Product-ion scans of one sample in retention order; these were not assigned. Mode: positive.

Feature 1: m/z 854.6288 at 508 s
158.964	188
175.036	126
189.060	145
201.084	135
228.948	108
243.941	108
255.939	204
277.111	135
305.135	108
311.005	113
311.153	108
319.162	124
323.182	122
339.165	129
353.246	131
379.907	113
400.226	124
401.248	131
515.370	108
516.317	188
576.408	117
621.415	124
632.928	115
669.357	117
669.449	110
692.580	115
708.620	113
756.531	110
811.448	115
824.204	110
829.498	145
836.017	113
841.966	113
850.575	218
852.054	154
854.628	999

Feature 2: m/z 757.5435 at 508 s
129.982	11
139.075	9
191.064	10
207.101	12
227.202	23
263.135	10
345.205	14
382.237	9
401.227	21
403.254	9
483.271	13
486.318	9
499.276	9
501.292	14
502.286	15
503.289	17
531.339	11
557.363	29
558.369	23
617.886	9
657.613	10
689.442	9
693.481	11
708.965	9
719.491	14
719.992	10
727.483	10
734.131	9
736.479	10
736.840	10
753.455	12
754.517	11
754.582	11
755.468	10
755.605	11
757.544	999

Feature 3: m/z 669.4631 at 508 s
129.980	14
158.959	32
159.087	15
226.952	34
265.959	25
270.031	15
300.171	15
357.208	14
365.128	15
383.221	14
391.255	16
415.310	19
416.356	15
430.301	14
430.919	21
473.325	15
518.748	14
537.907	15
565.471	15
585.362	14
588.039	16
607.427	14
614.416	14
620.112	14
640.441	20
649.084	15
660.094	16
665.926	14
666.480	26
667.190	15
667.479	23
667.540	16
667.957	22
669.465	999

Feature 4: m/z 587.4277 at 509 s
123.155	138
125.052	109
135.844	119
136.097	123
158.969	104
170.909	119
173.084	135
226.940	111
249.143	102
265.142	97
277.174	111
283.192	114
287.057	104
292.204	102
301.139	119
303.157	111
304.162	99
305.184	271
307.186	498
317.035	109
317.172	999
318.180	244
319.175	140
319.196	109
329.176	109
329.212	119
339.154	114
367.282	116
387.147	126
390.315	99
552.898	102
573.367	106
583.895	138
584.460	194
585.468	704
587.429	198

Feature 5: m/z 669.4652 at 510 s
129.985	8
226.955	6
265.959	8
311.291	6
391.244	6
401.929	6
417.222	7
601.429	6
632.441	5
646.797	5
649.428	5
661.525	5
666.265	5
666.481	8
667.127	7
667.464	18
667.786	5
667.961	7
669.465	999

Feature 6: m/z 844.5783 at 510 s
178.903	45
202.143	44
209.250	44
226.949	85
234.113	48
249.140	51
265.956	64
265.981	58
326.142	49
335.178	54
363.937	51
391.223	46
401.935	45
411.192	45
430.905	45
462.152	43
469.922	47
528.865	48
531.421	50
594.359	55
594.824	45
615.434	50
634.365	51
735.448	44
774.611	59
775.568	47
825.861	49
840.942	45
841.067	53
841.578	114
842.015	47
842.540	52
842.584	102
842.599	65
842.621	87
844.578	999

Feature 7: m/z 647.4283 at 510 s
143.939	66
175.152	70
184.867	82
215.997	61
225.074	64
226.102	77
226.950	95
233.064	63
244.983	73
274.173	71
291.163	77
302.722	67
337.101	63
359.286	90
361.226	138
365.140	62
397.371	68
479.376	88
480.365	68
517.291	66
576.439	63
577.451	63
580.436	100
582.430	72
603.430	71
610.394	72
640.943	99
643.431	79
643.468	62
644.345	97
644.423	149
644.488	68
645.111	70
645.467	637
645.737	71
647.432	999

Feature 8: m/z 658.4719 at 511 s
115.113	205
129.985	159
130.986	151
173.154	248
176.153	159
185.133	272
231.195	162
243.227	156
289.234	232
361.229	148
363.259	180
365.133	210
401.230	999
402.223	205
403.243	162
415.312	172
445.319	156
487.316	215
537.009	140
568.862	143
591.459	154
614.702	159
617.318	143
620.642	186
642.384	180
642.772	145
642.903	154
654.447	140
654.938	242
655.285	143
655.441	323
655.480	396
656.298	162
656.483	164
658.476	512

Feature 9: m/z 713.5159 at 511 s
177.054	15
198.132	15
227.961	16
236.991	14
261.158	18
265.961	17
273.186	14
332.707	14
361.235	13
361.841	19
362.233	14
371.202	14
401.145	14
428.372	14
429.260	18
431.212	16
457.262	24
487.339	14
510.834	13
513.332	40
538.327	14
582.681	13
597.377	13
602.418	13
604.441	14
619.398	15
645.382	14
645.464	31
669.429	14
670.474	16
682.317	13
694.107	14
708.525	14
711.131	23
711.522	21
713.515	999

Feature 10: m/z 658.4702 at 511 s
117.090	154
173.153	387
175.137	111
185.136	262
214.154	121
226.953	131
231.193	139
243.174	91
272.199	159
347.277	156
375.216	131
377.224	149
385.227	91
390.829	87
401.225	999
402.231	317
485.350	99
487.315	203
488.322	94
625.419	102
638.699	89
641.925	99
643.947	111
654.944	206
655.445	282
655.482	203
655.939	154
656.109	111
656.473	146
658.469	699

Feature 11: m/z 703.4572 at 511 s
158.962	41
219.062	36
226.951	211
261.144	33
265.957	33
319.173	32
362.928	30
365.138	56
399.228	33
417.225	46
430.910	79
590.404	30
668.456	50
669.465	999
669.963	820
670.288	39
670.471	169
670.961	98
671.458	56
700.473	42
700.521	38
700.757	32
701.496	125

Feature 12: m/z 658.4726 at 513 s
115.114	194
117.093	92
173.153	307
185.134	93
203.191	67
214.153	140
215.160	62
231.199	78
233.174	74
255.154	88
265.150	68
272.221	70
313.240	65
317.172	77
329.231	67
371.238	91
375.201	82
377.228	73
401.229	999
402.233	440
403.238	111
409.275	62
427.291	94
429.283	216
443.334	70
485.338	91
601.419	134
624.642	72
625.916	106
654.942	198
655.456	206
655.943	69
656.473	241
658.466	541

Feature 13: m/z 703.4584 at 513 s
226.949	79
226.991	37
362.927	63
365.129	47
668.460	44
669.276	30
669.465	999
669.967	835
670.069	41
670.466	501
670.967	210
671.467	65
700.478	36
701.495	113

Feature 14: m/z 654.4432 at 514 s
115.111	107
173.154	210
174.162	62
175.136	47
185.136	148
186.125	45
214.153	67
226.947	72
231.190	53
255.160	47
289.236	80
311.221	61
347.287	43
401.229	403
402.228	44
429.333	49
430.287	50
487.333	63
543.391	47
628.411	45
631.420	59
631.949	81
632.446	62
634.077	65
651.508	174
651.876	44
652.368	46
652.519	98
654.443	999

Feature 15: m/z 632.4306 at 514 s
104.882	74
158.966	310
196.050	79
204.196	70
215.023	79
219.060	79
226.951	571
294.933	77
314.724	66
320.184	71
334.171	111
341.209	73
346.215	76
347.219	111
348.216	67
349.234	70
362.927	179
365.171	64
376.259	80
387.266	84
416.331	118
487.395	74
508.340	68
545.848	66
546.484	74
568.911	70
595.898	76
606.376	89
629.269	64
629.423	128
629.467	179
630.482	307
632.432	999

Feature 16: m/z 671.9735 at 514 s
669.469	999
669.971	934
670.472	475

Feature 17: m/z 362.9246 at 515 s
47.044	245
84.962	306
90.976	398
96.017	591
153.096	449
158.967	999
172.896	408
179.090	347
191.029	336
207.036	326
226.956	826
243.106	459
246.992	306
255.073	204
256.233	194
273.145	326
298.143	387
305.174	489
325.741	265
329.116	520
333.183	316
361.136	336
361.199	245
361.230	591
361.328	255
361.374	449

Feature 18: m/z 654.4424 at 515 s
173.153	258
185.133	134
214.153	132
226.951	78
231.195	117
243.174	49
290.246	71
311.216	79
313.202	76
357.186	49
369.265	57
371.241	159
373.239	73
387.260	79
399.207	72
401.231	531
402.228	156
411.367	60
427.305	105
429.285	75
445.315	101
476.836	51
485.351	73
487.323	51
529.300	50
543.386	58
589.443	52
634.071	52
651.524	163
651.980	80
652.083	50
652.471	107
652.520	158
654.441	999

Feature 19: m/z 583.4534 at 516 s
90.974	129
107.963	126
109.021	120
115.072	202
152.103	123
169.032	175
187.070	129
221.121	149
226.952	129
245.191	111
254.974	161
255.149	129
255.232	161
289.701	123
297.104	126
299.166	108
301.071	152
301.144	129
301.181	257
327.187	234
329.204	514
330.213	146
331.207	111
332.225	126
353.292	108
366.304	126
378.282	108
379.323	111
430.215	140
523.356	117
557.387	114
580.387	111
580.456	120
581.391	251
581.918	219
583.449	999

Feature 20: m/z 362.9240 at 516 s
54.070	259
90.974	398
105.035	272
127.874	221
129.985	297
132.999	310
149.014	215
158.963	999
161.017	209
163.070	228
181.089	202
183.890	228
185.054	297
195.810	234
197.151	234
226.957	626
226.981	259
227.111	183
243.101	228
244.103	519
247.145	196
249.112	266
254.114	234
255.076	183
267.114	190
275.163	266
277.170	240
287.199	253
289.211	253
315.197	209
352.944	183
357.047	272
360.199	228
360.229	190
361.194	259
361.237	228

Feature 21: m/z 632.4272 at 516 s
158.961	296
159.030	100
226.951	723
226.984	149
250.174	128
281.766	98
319.184	88
319.222	93
321.170	105
337.096	107
345.239	112
347.216	142
362.928	233
375.242	115
388.260	113
393.891	86
404.171	85
430.909	255
503.339	101
518.817	88
548.354	85
553.366	86
560.405	100
561.413	91
563.438	88
572.825	91
575.479	83
584.415	83
602.395	86
603.421	83
618.456	117
629.472	174
629.560	159
630.414	100
630.471	105
632.427	999

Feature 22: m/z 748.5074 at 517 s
139.043	111
158.962	107
192.121	117
195.101	107
226.949	416
265.962	275
298.977	109
304.968	169
395.246	115
431.321	107
481.136	107
487.297	109
489.272	128
588.503	111
653.399	120
669.410	126
669.466	337
669.973	280
680.471	111
686.449	164
699.946	124
705.492	115
709.383	179
710.388	149
717.037	117
723.094	111
725.833	196
727.125	109
744.530	117
745.542	169
745.813	111
745.966	149
746.515	252
746.823	149
746.981	135
748.512	999

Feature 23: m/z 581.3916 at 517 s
70.075	166
119.087	151
129.021	204
142.940	288
164.921	988
195.101	163
200.955	166
242.933	170
262.916	174
279.195	166
288.897	159
296.325	166
299.106	166
301.182	163
307.087	166
315.352	166
320.668	197
325.130	155
327.201	163
329.214	431
339.177	212
451.338	155
485.355	174
496.829	185
511.280	151
511.447	178
540.323	155
540.415	174
568.910	189
578.857	166
579.130	174
579.843	163
581.399	999

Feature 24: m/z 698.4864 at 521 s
93.984	48
131.130	45
158.969	51
191.153	48
226.952	80
362.929	81
391.209	42
401.235	50
415.227	41
417.228	45
430.922	76
498.901	54
662.494	53
662.868	40
669.462	183
669.966	139
670.468	52
672.092	41
672.781	39
673.487	48
694.775	40
695.397	50
695.481	71
695.530	80
695.595	41
695.797	44
696.144	48
696.475	63
696.539	59
696.769	44
698.488	999

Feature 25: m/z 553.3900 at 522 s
69.002	79
129.985	104
142.846	77
142.939	112
144.897	83
158.965	81
167.102	83
197.014	81
198.115	100
226.949	67
251.036	96
263.197	79
264.188	69
268.302	98
270.270	73
273.115	81
275.225	75
303.256	85
312.174	87
313.181	999
314.185	291
315.176	77
316.167	92
324.052	71
331.204	67
420.267	110
428.048	81
429.744	85
511.370	83
515.850	83
536.470	90
550.386	94
551.363	81
551.623	108
551.668	79
553.398	541

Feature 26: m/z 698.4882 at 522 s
158.973	29
177.115	16
198.872	17
226.953	59
249.152	17
307.157	15
311.295	25
327.119	16
331.211	17
359.180	19
362.931	36
371.828	16
397.161	16
443.242	15
485.356	19
501.378	16
556.181	16
595.310	21
669.468	43
683.202	17
685.991	18
690.032	15
694.997	15
695.443	15
695.490	24
695.547	18
695.749	15
696.469	36
696.760	15
698.486	999

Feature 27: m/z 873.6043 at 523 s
139.076	98
157.142	89
226.950	198
265.961	106
273.193	100
276.120	104
317.234	89
327.037	92
346.108	96
347.180	128
362.924	219
401.923	121
403.934	115
469.912	107
498.897	166
537.929	130
617.373	96
617.520	98
702.884	98
764.559	181
765.561	102
766.566	168
803.543	89
805.597	98
837.073	92
843.563	100
843.609	90
857.627	87
869.609	151
869.649	220
869.870	166
870.608	147
871.107	124
871.651	234
872.006	98
873.599	999

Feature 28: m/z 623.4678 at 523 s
111.045	80
116.066	72
125.070	74
144.099	69
149.131	118
209.075	104
211.092	104
217.083	146
269.257	82
273.141	88
275.166	83
312.303	116
313.182	100
316.190	67
317.162	72
323.065	86
341.172	121
343.177	67
397.265	67
436.374	132
461.333	72
488.932	88
530.477	74
551.464	69
553.376	74
559.419	67
601.429	74
604.745	74
611.414	74
619.429	71
620.089	69
620.466	107
620.515	67
620.762	67
621.448	999
623.471	234

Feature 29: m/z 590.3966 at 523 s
109.024	112
109.941	105
132.983	115
140.986	122
142.940	267
251.131	112
252.118	120
257.256	132
264.165	107
266.118	130
283.253	122
301.206	112
313.272	110
317.730	107
320.867	127
341.010	107
365.132	117
475.379	117
479.580	122
520.409	122
521.384	110
523.279	107
530.532	110
565.694	132
567.280	125
573.382	110
585.382	152
586.917	112
587.446	170
587.459	192
587.542	150
588.429	150
590.399	999

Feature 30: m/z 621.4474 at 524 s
48.071	47
129.989	111
151.150	44
163.072	44
164.922	119
177.096	57
209.117	42
210.085	46
211.095	140
217.083	43
217.126	43
226.952	41
256.092	46
309.170	61
313.181	48
317.165	43
318.193	45
335.177	75
337.095	42
338.151	52
338.176	58
341.176	66
353.077	44
417.311	43
424.253	49
433.337	118
509.324	56
545.023	53
557.291	51
579.740	51
590.389	48
598.369	43
618.416	43
618.461	44
619.459	180
621.446	999

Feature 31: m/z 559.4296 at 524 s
142.119	66
159.122	88
197.125	68
217.073	65
217.153	75
218.079	66
252.923	61
261.141	191
261.180	58
262.150	120
264.277	61
270.115	76
275.162	999
275.213	68
276.161	168
277.159	83
278.181	61
282.272	68
289.179	68
298.272	101
301.172	66
303.194	71
320.200	57
335.185	73
354.900	78
413.372	65
415.278	58
467.330	61
489.400	80
494.406	61
509.329	75
528.356	98
557.061	58
557.380	75
557.521	57
559.433	181

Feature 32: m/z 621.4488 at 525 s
102.092	91
139.061	97
164.914	89
164.936	99
198.997	101
209.073	123
211.093	236
229.159	89
229.803	95
263.212	133
265.968	99
271.143	101
287.138	95
337.165	91
341.177	105
349.337	95
361.229	83
369.202	89
375.344	83
405.374	111
421.212	83
433.336	238
434.338	147
451.197	97
482.733	89
517.548	89
537.995	93
617.490	85
617.802	83
618.478	202
618.721	113
618.909	89
619.464	274
619.592	101
619.773	109
621.447	999

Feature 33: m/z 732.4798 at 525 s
207.104	70
226.956	70
232.897	43
308.964	47
339.271	43
362.926	45
430.921	61
431.006	48
475.277	41
530.892	47
532.222	43
533.484	47
643.436	63
683.970	46
685.781	44
686.773	46
689.959	45
691.108	43
697.473	46
697.527	43
697.968	115
698.364	74
698.485	999
698.898	49
698.988	826
699.085	46
699.487	327
699.831	42
699.987	138
700.467	96
700.982	45
712.824	42
728.433	50
728.479	67
729.521	151
730.024	72

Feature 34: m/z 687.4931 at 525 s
96.089	190
173.151	370
214.156	497
226.953	299
231.195	204
243.174	137
271.918	309
289.233	222
330.242	159
371.239	259
377.234	201
389.223	132
400.211	211
401.235	264
402.235	137
402.262	137
413.364	135
429.264	177
429.290	132
543.389	145
574.701	135
619.462	135
622.422	153
627.403	132
661.952	190
668.005	156
683.457	291
683.970	246
684.468	999
684.963	396
685.434	653
685.505	906

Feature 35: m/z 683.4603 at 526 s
174.150	59
185.132	72
214.164	58
231.201	49
233.114	60
243.168	81
269.097	72
279.164	51
323.805	59
330.238	47
365.132	75
366.160	61
378.084	46
399.210	56
401.228	158
402.229	79
403.234	58
403.249	50
429.284	48
430.269	59
430.762	54
561.384	53
625.755	49
658.761	57
659.491	53
660.457	93
669.430	61
670.408	47
679.432	52
680.480	79
680.964	53
681.010	47
681.461	235
681.518	87
683.460	999

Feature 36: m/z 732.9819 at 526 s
226.952	59
697.485	66
697.980	80
698.486	999
698.987	699
699.487	178
699.992	92
700.491	38
730.538	49

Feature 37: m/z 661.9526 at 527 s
90.936	115
134.868	108
144.981	115
226.947	176
265.877	104
272.192	131
317.178	106
327.210	120
335.233	124
343.220	158
347.103	108
375.218	108
377.227	167
389.228	115
403.248	269
405.268	111
435.219	124
477.309	108
559.435	106
564.753	108
578.392	111
620.157	138
639.771	115
651.818	124
656.069	117
656.563	142
658.485	294
658.939	188
659.103	111
659.143	113
659.486	743
660.017	106
660.186	124
660.324	145
660.446	289
661.952	999

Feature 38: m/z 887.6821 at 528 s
45.986	13
129.989	15
215.060	15
265.966	15
279.156	18
283.022	14
334.240	15
335.179	13
351.217	13
413.281	14
439.216	15
469.917	24
487.293	19
523.302	13
547.447	13
565.435	13
585.425	19
627.412	16
629.401	34
630.395	16
631.416	30
699.528	15
741.995	15
743.935	14
746.940	13
747.726	15
830.493	16
864.542	14
869.144	20
883.622	21
884.377	13
884.654	13
884.778	14
885.637	33
886.098	19
887.680	999

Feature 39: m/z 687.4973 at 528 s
115.113	390
151.968	173
173.155	880
185.136	367
201.099	219
214.152	543
226.948	251
231.192	580
233.171	196
243.184	254
251.125	179
255.154	211
271.921	289
289.240	286
311.218	182
313.191	211
369.263	243
371.237	341
377.185	222
401.231	436
402.237	225
427.306	217
429.281	217
485.345	277
487.330	182
642.723	219
660.953	205
668.115	271
683.468	459
683.966	855
684.468	921
684.795	185
684.972	578
685.262	173
685.442	999
685.491	939

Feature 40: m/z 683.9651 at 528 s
115.112	96
173.153	193
185.133	68
226.954	80
231.195	135
243.182	64
289.236	82
369.265	95
387.275	77
398.963	64
399.211	66
401.233	400
401.290	72
402.231	153
417.337	66
428.283	65
429.268	110
429.293	67
430.248	79
446.308	65
505.336	71
543.388	66
545.426	75
551.399	65
601.437	81
618.545	62
651.160	59
660.464	63
664.681	60
681.463	89
681.520	132
681.912	63
681.969	67
682.083	115
683.965	999

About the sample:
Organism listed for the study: Homo sapiens
Mass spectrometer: maXis
Study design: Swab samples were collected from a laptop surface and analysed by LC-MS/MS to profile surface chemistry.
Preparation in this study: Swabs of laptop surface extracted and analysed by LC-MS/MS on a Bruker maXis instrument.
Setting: laptop surface
Material: laptop surface swab
Project: laptop v3
Accession: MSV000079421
